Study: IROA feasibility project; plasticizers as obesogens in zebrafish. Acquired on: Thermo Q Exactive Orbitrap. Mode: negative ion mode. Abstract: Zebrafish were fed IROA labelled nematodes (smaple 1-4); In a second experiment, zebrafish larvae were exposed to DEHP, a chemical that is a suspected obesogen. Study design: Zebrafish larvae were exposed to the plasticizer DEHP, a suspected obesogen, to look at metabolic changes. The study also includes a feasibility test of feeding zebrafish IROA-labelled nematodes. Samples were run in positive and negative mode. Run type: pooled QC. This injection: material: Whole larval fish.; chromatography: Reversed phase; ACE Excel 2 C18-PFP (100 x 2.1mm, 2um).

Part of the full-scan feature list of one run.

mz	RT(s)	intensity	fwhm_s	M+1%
354.847	40	8.8e5	1	-
286.862	40	3.3e6	1	2
290.855	40	1.0e6	1	-
344.819	40	8.3e5	1	-
346.817	40	1.0e6	1	-
278.830	40	5.7e6	3	2
218.874	40	3.5e6	3	-
220.871	40	3.2e6	3	-
158.979	40	2.1e6	1	13
222.868	40	1.1e6	3	-
282.822	40	6.3e5	3	-
276.832	41	4.4e6	3	-
334.792	41	9.2e5	3	-
452.706	41	7.2e5	2	-
454.704	41	6.2e5	2	-
336.788	41	1.5e6	2	-
324.763	41	1.2e6	2	-
576.567	41	1.1e6	2	-
338.784	41	8.8e5	3	-
444.674	41	7.9e5	2	-
470.678	41	7.3e5	2	-
518.605	41	6.3e5	2	-
562.586	41	6.2e5	2	-
586.592	41	5.8e5	2	-
394.747	41	5.7e5	2	-
502.630	41	5.7e5	2	-
268.800	41	1.2e7	2	-
270.799	41	7.7e6	2	-
266.803	41	7.6e6	2	-
210.842	41	6.9e6	2	-
212.839	41	3.2e6	2	-
272.794	41	2.6e6	2	-
326.759	41	2.3e6	2	-
328.757	41	1.7e6	2	-
460.648	41	9.8e5	2	-
578.561	41	9.3e5	2	-
458.652	41	7.7e5	2	-
330.753	41	7.5e5	2	-
402.688	41	7.4e5	2	-
594.533	41	7.3e5	2	-
560.591	41	6.9e5	2	-
574.570	41	6.9e5	2	-
386.716	41	6.8e5	2	-
442.676	41	6.5e5	2	-
462.647	41	6.1e5	2	-
150.887	41	9.4e6	2	-
152.884	41	9.1e6	2	-
284.775	41	5.9e6	2	-
208.845	41	5.1e6	2	-
286.773	41	3.9e6	2	-
282.778	41	3.6e6	2	-
154.881	41	3.2e6	2	-
224.819	41	1.6e6	2	-
342.734	41	1.5e6	2	-
288.768	41	1.4e6	2	-
344.731	41	1.2e6	2	-
592.537	41	8.0e5	2	-
340.736	41	7.8e5	2	-
468.679	41	7.7e5	2	-
400.691	41	7.4e5	2	-
214.837	41	6.6e5	2	-
298.752	41	6.4e5	2	-
410.721	41	6.0e5	2	-
358.708	41	5.8e5	2	-
346.728	41	5.8e5	2	-
92.928	41	5.2e7	2	-
94.924	41	3.4e7	2	-
108.902	41	7.6e6	2	-
110.899	41	6.1e6	2	-
96.922	41	5.8e6	2	-
226.816	41	2.2e6	2	-
228.813	41	1.2e6	2	-
300.748	41	1.1e6	2	-
166.860	41	1.1e6	2	-
168.858	41	1.1e6	2	-
352.761	41	1.0e6	3	-
302.746	41	9.8e5	2	-
354.759	41	7.3e5	3	-
350.765	41	6.7e5	2	-
294.804	41	2.5e6	3	-
292.806	41	1.9e6	3	-
296.800	41	1.4e6	3	-
236.845	42	1.1e6	3	-
102.956	42	1.9e7	4	1
112.985	42	1.4e7	1	-
160.915	42	2.0e6	3	-
162.913	42	1.4e6	3	-
304.833	42	1.1e6	1	-
302.836	42	1.0e6	1	-
234.847	42	9.3e5	3	-
248.960	42	9.0e5	1	-
180.973	42	8.5e5	1	-
362.792	42	6.0e5	3	-
118.931	42	1.4e6	2	-
222.050	42	1.4e6	1	-
296.889	42	1.3e6	1	-
238.931	42	1.2e6	1	-
170.944	42	1.2e6	1	-
298.886	42	8.0e5	1	-
244.877	42	6.3e5	1	-
